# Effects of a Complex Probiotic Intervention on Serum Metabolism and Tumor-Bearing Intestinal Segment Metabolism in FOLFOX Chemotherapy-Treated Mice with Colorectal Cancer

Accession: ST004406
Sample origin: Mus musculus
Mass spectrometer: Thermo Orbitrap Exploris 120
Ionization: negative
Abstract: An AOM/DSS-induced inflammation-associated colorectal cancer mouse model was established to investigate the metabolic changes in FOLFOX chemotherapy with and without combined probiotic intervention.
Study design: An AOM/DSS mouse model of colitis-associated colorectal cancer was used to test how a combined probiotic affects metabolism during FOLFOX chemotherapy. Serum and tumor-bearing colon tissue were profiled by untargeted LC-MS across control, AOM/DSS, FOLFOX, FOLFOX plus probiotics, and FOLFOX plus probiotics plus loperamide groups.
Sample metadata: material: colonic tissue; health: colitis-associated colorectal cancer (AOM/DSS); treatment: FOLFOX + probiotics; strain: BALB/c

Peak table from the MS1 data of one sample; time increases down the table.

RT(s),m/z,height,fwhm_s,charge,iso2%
113,806.497,9.4e4,5,-,-
114,568.360,6.3e5,3,-,-
114,788.542,5.3e5,4,1,-
114,786.526,4.3e5,4,1,-
114,641.294,1.8e5,3,-,-
114,137.996,8.3e4,22,-,-
114,97.004,7.0e4,4,-,-
115,235.108,6.6e5,3,-,-
115,807.499,4.3e5,3,1,-
115,581.319,4.1e5,3,-,-
115,431.078,2.3e5,3,-,-
115,441.087,2.3e5,3,-,-
115,638.323,1.7e5,3,-,-
115,591.303,1.4e5,3,-,-
115,423.007,1.2e5,10,-,-
115,504.307,7.0e5,3,1,-
115,532.297,5.5e5,3,-,-
115,636.347,4.9e5,3,-,-
115,325.106,4.3e5,3,-,-
115,289.054,4.3e5,4,-,-
115,341.004,4.2e5,7,-,-
115,425.061,3.8e5,3,-,-
115,409.083,3.6e5,3,-,-
115,290.059,3.1e5,5,-,-
115,447.052,2.8e5,3,-,-
115,327.027,2.4e5,6,-,-
115,127.051,2.2e5,7,-,-
115,658.270,1.9e5,3,-,-
115,343.002,1.7e5,6,-,-
115,366.104,1.7e5,3,-,-
115,241.046,1.7e5,19,-,-
115,213.051,1.3e5,13,-,-
115,655.110,1.1e5,3,-,-
115,305.028,1.0e5,4,-,-
115,116.025,7.8e4,39,-,-
116,636.103,4.6e5,4,-,-
116,212.082,3.1e5,5,-,-
116,562.310,2.8e5,3,-,-
116,593.110,2.5e5,3,-,-
116,841.187,1.9e5,3,-,-
116,609.083,1.5e5,3,-,-
116,540.329,1.5e5,3,-,-
116,823.383,1.4e5,3,-,-
116,198.051,1.4e5,7,-,-
116,321.049,1.2e5,9,-,-
116,612.386,1.0e5,4,-,-
116,253.039,1.0e5,53,-,-
116,126.030,9.7e4,6,-,-
116,474.074,9.7e4,9,-,-
116,639.136,9.4e4,3,-,-
116,72.993,8.1e4,32,-,-
116,427.979,8.0e4,7,-,-
117,265.118,7.0e5,3,-,-
117,620.130,6.0e5,4,1,-
117,543.303,6.0e5,3,-,-
117,581.260,4.7e5,3,-,-
117,555.304,3.3e5,3,-,-
117,625.183,3.1e5,3,-,-
117,179.055,2.8e5,7,-,-
117,439.093,2.7e5,4,-,-
117,569.358,2.4e5,5,-,-
117,560.295,2.4e5,3,-,-
117,642.113,1.6e5,5,-,-
117,280.066,1.4e5,4,-,-
117,477.062,1.3e5,4,-,-
117,721.080,1.3e5,5,-,-
117,281.050,1.2e5,4,-,-
117,308.000,9.6e4,31,-,-
117,217.011,6.5e5,3,-,-
117,579.243,5.7e5,3,-,-
117,174.001,5.6e5,6,-,-
117,541.287,5.1e5,3,-,-
117,466.292,5.0e5,2,-,-
117,261.045,4.7e5,4,1,-
117,190.051,4.7e5,5,-,-
117,658.085,2.3e5,5,-,-
117,469.104,2.3e5,3,-,-
117,291.056,1.8e5,3,-,-
117,146.982,1.8e5,5,-,-
117,576.268,1.6e5,3,-,-
117,455.072,1.6e5,4,-,-
117,115.021,1.5e5,5,-,-
117,210.037,1.4e5,5,-,-
117,699.097,1.4e5,5,-,-
117,282.082,1.3e5,4,-,-
117,189.055,1.1e5,3,-,-
117,615.092,1.0e5,5,-,-
117,133.031,9.8e4,5,-,-
117,461.088,8.5e4,4,-,-
118,277.023,3.5e5,5,-,-
118,189.975,3.1e5,5,-,-
118,215.139,3.0e5,3,-,-
118,346.063,1.7e5,3,-,-
118,275.057,1.4e5,5,-,-
118,410.008,1.3e5,8,-,-
118,264.020,1.3e5,3,-,-
118,694.061,1.2e5,4,-,-
118,417.320,1.1e5,23,-,-
118,221.011,1.1e5,3,-,-
118,359.024,1.1e5,5,-,-
118,480.037,8.7e4,7,-,-
119,247.013,7.2e5,8,-,-
119,466.329,6.5e5,2,-,-
119,553.228,6.3e5,3,-,-
119,171.014,4.2e5,9,-,-
119,543.339,3.1e5,3,-,-
119,453.001,2.7e5,12,-,-
119,249.987,2.6e5,8,-,-
119,534.279,2.3e5,2,-,-
119,234.009,2.1e5,8,-,-
119,529.287,1.4e5,3,-,-
119,145.050,1.2e5,3,-,-
119,241.216,1.1e5,52,-,-
119,343.048,9.5e4,5,-,-
119,231.035,3.6e5,9,1,-
119,549.290,2.3e5,3,-,-
119,450.026,2.2e5,12,-,-
119,425.982,1.8e5,11,-,-
119,468.975,1.2e5,10,-,-
119,256.019,8.7e4,20,-,-
119,97.004,8.5e4,4,-,-
119,227.999,8.4e4,8,-,-
119,211.082,7.9e4,9,-,-
119,236.984,6.8e4,6,-,-
119,441.956,6.4e4,6,-,-
119,513.011,6.1e4,8,-,-
120,437.027,1.7e5,12,-,-
120,122.024,1.5e5,9,-,-
120,407.034,7.7e4,5,-,-
120,247.917,7.4e4,11,-,-
120,531.970,7.3e4,7,-,-
120,137.917,7.0e4,13,-,-
120,316.013,6.8e4,8,-,-
120,463.301,6.8e4,3,-,-
121,493.303,1.5e5,6,-,-
121,329.014,1.2e5,8,-,-
121,415.032,8.2e4,8,-,-
121,510.959,7.6e4,7,-,-
121,204.924,6.2e4,9,-,-
121,510.036,5.5e4,10,-,-
121,313.038,1.2e5,9,-,-
121,537.978,1.1e5,8,-,-
121,245.894,7.3e4,12,-,-
121,488.978,7.1e4,6,-,-
121,431.010,6.7e4,9,-,-
121,352.211,5.9e4,9,-,-
121,138.019,5.3e4,6,-,-
122,225.926,5.4e5,21,-,-
122,243.898,2.0e5,14,-,-
122,231.943,1.3e5,22,-,-
122,195.932,1.2e5,30,-,-
122,182.929,1.1e5,13,-,-
122,417.871,6.7e4,18,-,-
122,217.877,6.7e4,14,-,-
122,180.041,6.6e4,7,-,-
122,198.907,6.6e4,23,-,-
122,123.056,5.9e4,8,-,-
122,535.004,5.8e4,7,-,-
122,136.026,5.1e4,40,-,-
122,117.954,5.1e4,27,-,-
123,155.009,2.6e5,4,-,-
123,157.994,9.3e4,9,-,-
123,239.987,6.6e4,4,-,-
123,164.035,5.1e4,40,-,-
123,196.047,1.0e5,4,-,-
123,184.927,5.9e4,7,-,-
123,237.007,5.1e4,29,-,-
124,157.025,2.7e5,9,-,-
124,113.035,1.2e5,15,-,-
125,244.896,1.5e5,21,-,-
125,148.970,1.1e5,37,-,-
125,433.845,8.7e4,17,-,-
125,147.962,7.4e4,35,-,-
125,332.894,6.1e4,18,-,-
125,449.819,5.2e4,13,-,-
126,151.061,5.1e5,4,-,-
126,246.991,1.8e5,3,-,-
126,189.040,1.8e5,4,-,-
126,286.176,1.3e5,3,-,-
126,241.118,1.2e5,3,-,-
126,98.020,8.4e4,9,-,-
126,146.957,6.6e4,10,-,-
126,302.054,5.7e5,4,-,-
126,296.073,2.2e5,4,-,-
126,132.012,1.2e5,4,-,-
126,98.021,7.7e4,6,-,-
126,164.937,7.3e4,24,-,-
126,406.826,5.0e4,18,-,-
127,407.279,3.7e5,3,1,-
127,179.955,1.1e5,26,-,-
127,291.044,1.1e5,4,-,-
127,284.061,8.2e4,12,-,-
127,160.061,5.6e4,4,-,-
127,467.300,5.5e4,5,-,-
128,265.118,1.5e5,3,-,-
129,206.974,5.9e5,31,1,15
129,222.951,5.6e5,37,-,-
129,247.042,4.2e5,4,-,-
129,184.047,1.8e5,5,-,-
129,183.001,7.6e4,18,-,-
129,181.952,5.1e4,27,-,-
129,128.959,6.0e4,3,-,-
129,139.026,6.0e4,5,-,-
129,288.977,5.7e4,33,-,-
130,202.987,6.2e5,6,1,-
130,187.009,5.5e5,6,1,13
130,188.971,2.1e5,4,-,-
130,172.994,1.5e5,5,-,-
130,205.961,1.0e5,5,-,-
130,269.012,7.6e4,8,-,-
130,129.975,6.9e4,5,-,-
130,189.984,6.8e4,5,-,-
130,225.061,5.1e4,3,-,-
131,201.124,3.6e5,4,-,-
131,142.975,2.4e5,7,-,-
131,214.991,6.6e4,9,-,-
131,378.885,5.1e4,4,-,-
132,127.001,6.9e5,8,-,-
132,103.039,6.3e5,4,-,-
132,231.134,2.4e5,3,-,-
132,305.055,9.6e4,7,-,-
132,98.021,6.8e4,4,-,-
132,284.989,6.2e4,7,-,-
132,306.070,2.8e5,3,-,-
132,302.098,1.9e5,4,-,-
132,306.057,1.8e5,4,-,-
132,328.039,1.8e5,4,-,-
132,336.080,1.7e5,4,-,-
132,322.044,1.6e5,3,-,-
132,303.094,1.4e5,3,-,-
132,305.073,1.4e5,4,-,-
132,278.054,9.9e4,4,-,-
132,422.058,8.4e4,3,-,-
132,324.080,6.3e4,3,-,-
132,153.030,5.6e4,4,-,-
132,368.050,5.2e4,5,-,-
133,240.046,9.4e4,28,-,-
133,146.971,5.1e4,34,-,-
134,98.020,9.1e4,4,-,-
134,146.958,7.4e4,14,-,-
134,243.010,5.1e4,26,-,-
136,98.029,8.0e4,34,-,-
137,394.161,7.8e4,3,-,-
137,487.907,6.9e4,28,-,-
137,281.903,6.2e4,33,-,-
138,190.071,6.5e4,3,-,-
138,126.019,2.0e5,10,-,-
138,116.972,1.6e5,38,-,-
138,229.007,1.2e5,11,-,-
138,471.932,5.6e4,25,-,-
139,484.932,1.3e5,25,-,-
139,215.032,1.3e5,10,-,-
139,256.012,8.7e4,29,-,-
139,386.956,7.5e4,33,-,-
140,251.103,2.4e5,4,-,-
140,119.034,1.7e5,7,-,-
140,220.082,1.5e5,7,-,-
140,280.103,6.1e4,7,-,-
140,227.139,5.3e4,8,-,-
140,256.058,4.4e5,6,1,38
140,242.051,4.3e5,9,-,-
140,231.134,1.2e5,4,-,-
140,98.020,7.8e4,12,-,-
140,174.067,6.4e4,4,-,-
140,123.056,5.1e4,36,-,-
141,215.028,1.3e5,3,-,-
141,278.087,1.2e5,9,-,-
141,314.064,1.2e5,9,-,-
141,212.053,7.7e4,3,-,-
141,288.039,6.6e4,3,-,-
141,272.062,6.5e4,3,-,-
142,285.093,3.1e5,4,-,-
142,495.271,1.7e5,4,-,-
142,222.097,1.6e5,4,-,-
142,236.078,1.4e5,4,-,-
142,621.303,1.0e5,3,-,-
142,299.073,5.9e4,7,-,-
142,264.073,5.6e4,24,-,-
143,194.905,8.0e4,34,-,-
143,118.969,5.5e4,46,-,-
143,188.082,8.0e4,4,-,-
143,233.030,5.3e4,47,-,-
144,251.014,4.2e5,4,-,-
144,229.032,2.6e5,4,-,-
144,253.092,1.7e5,4,-,-
144,267.993,1.4e5,4,-,-
144,266.988,9.2e4,3,-,-
144,181.009,8.6e4,27,-,-
144,193.071,6.3e4,5,-,-
144,566.934,6.1e4,21,-,-
144,500.907,6.0e4,21,-,-
144,415.930,5.5e4,25,-,-
144,126.905,5.3e4,34,-,-
145,524.298,2.0e5,3,-,-
145,465.983,1.7e5,18,1,18
145,481.957,1.6e5,21,1,-
145,140.010,8.2e4,5,-,-
145,402.930,7.1e4,32,-,-
145,150.015,6.8e4,18,-,-
146,478.983,1.3e5,20,-,-
146,171.997,9.0e4,13,-,-
146,443.990,8.7e4,20,-,-
146,265.929,7.7e4,34,-,-
146,304.954,7.4e4,34,-,-
146,563.960,6.7e4,16,-,-
146,363.905,6.6e4,33,-,-
146,459.967,6.6e4,21,-,-
146,347.931,5.9e4,24,-,-
146,286.002,3.2e5,31,-,-
146,236.991,3.0e5,36,1,14
146,383.980,2.4e5,26,1,13
146,463.008,1.7e5,14,1,-
146,468.957,1.0e5,25,-,-
146,450.008,7.1e4,18,-,-
146,541.968,7.0e4,11,-,-
146,364.963,6.3e4,34,-,-
146,497.932,6.2e4,23,-,-
146,360.931,5.8e4,24,-,-
146,525.993,5.5e4,16,-,-
146,173.093,5.1e4,3,-,-
146,287.999,5.0e4,26,-,-
147,399.955,1.7e5,25,-,-
147,112.040,1.0e5,28,-,-
147,278.928,1.0e5,24,-,-
147,201.087,6.2e4,3,-,-
147,547.985,5.8e4,21,-,-
149,306.082,5.5e5,4,1,10
149,246.074,4.4e5,4,-,-
149,249.048,3.0e5,4,-,-
149,322.060,2.8e5,4,-,-
149,262.048,2.3e5,4,-,-
149,404.061,2.1e5,4,-,-
149,388.085,2.0e5,4,1,-
149,201.124,1.8e5,4,-,-
149,309.057,1.6e5,4,-,-
149,147.044,1.5e5,3,-,-
149,407.035,1.3e5,4,-,-
149,391.060,1.1e5,3,-,-
149,265.022,7.6e4,3,-,-
149,505.013,7.3e4,3,-,-
149,420.036,6.7e4,3,-,-
149,325.034,5.9e4,3,-,-
149,204.063,5.5e4,3,-,-
149,587.015,5.1e4,3,-,-
149,345.079,4.0e5,3,-,-
149,364.086,3.0e5,3,-,-
149,367.060,2.6e5,3,-,-
149,380.060,1.6e5,3,-,-
149,383.035,1.3e5,3,-,-
149,486.063,1.1e5,4,-,-
149,489.038,9.6e4,5,-,-
149,470.088,8.1e4,3,-,-
149,146.045,6.8e4,3,-,-
149,502.039,5.6e4,3,-,-
151,160.061,4.6e5,3,-,-
151,204.030,4.0e5,6,1,-
151,217.118,3.5e5,11,-,-
151,267.025,6.2e4,6,-,-
151,302.096,5.2e4,9,-,-
151,206.045,5.2e4,8,-,-
151,311.072,5.1e4,14,-,-
151,187.108,6.5e5,3,-,-
151,159.056,6.2e5,8,-,-
151,103.039,5.7e5,3,-,-
151,212.090,4.6e5,3,-,-
151,288.075,3.7e5,4,1,-
151,221.092,2.8e5,3,-,-
151,354.101,2.1e5,5,1,-
151,228.063,2.1e5,4,-,-
151,292.129,2.0e5,3,-,-
151,370.076,2.0e5,5,-,-
151,237.972,1.8e5,3,-,-
151,275.117,1.2e5,3,-,-
151,275.072,1.2e5,4,-,-
151,373.051,9.4e4,3,-,-
151,215.108,7.9e4,3,-,-
151,291.050,7.7e4,5,-,-
151,386.052,7.2e4,3,-,-
151,240.098,6.4e4,5,-,-
151,213.051,6.4e4,10,-,-
151,349.099,6.4e4,10,-,-
151,336.061,5.6e4,6,-,-
152,203.045,2.8e5,9,-,-
152,215.064,1.4e5,5,-,-
152,452.079,1.1e5,5,-,-
152,357.075,7.7e4,5,-,-
152,430.087,7.0e4,4,-,-
152,436.103,6.8e4,8,-,-
152,468.054,6.8e4,3,-,-
152,455.053,6.7e4,3,-,-
152,291.094,6.2e4,3,-,-
152,305.055,5.6e4,28,-,-
152,537.056,5.6e4,4,-,-
152,512.089,5.3e4,3,-,-
152,550.056,5.3e4,3,-,-
152,158.082,5.0e4,5,-,-
153,138.987,7.4e4,47,-,-
153,534.080,6.4e4,3,-,-
153,439.078,6.1e4,4,-,-
153,141.023,5.0e4,22,-,-
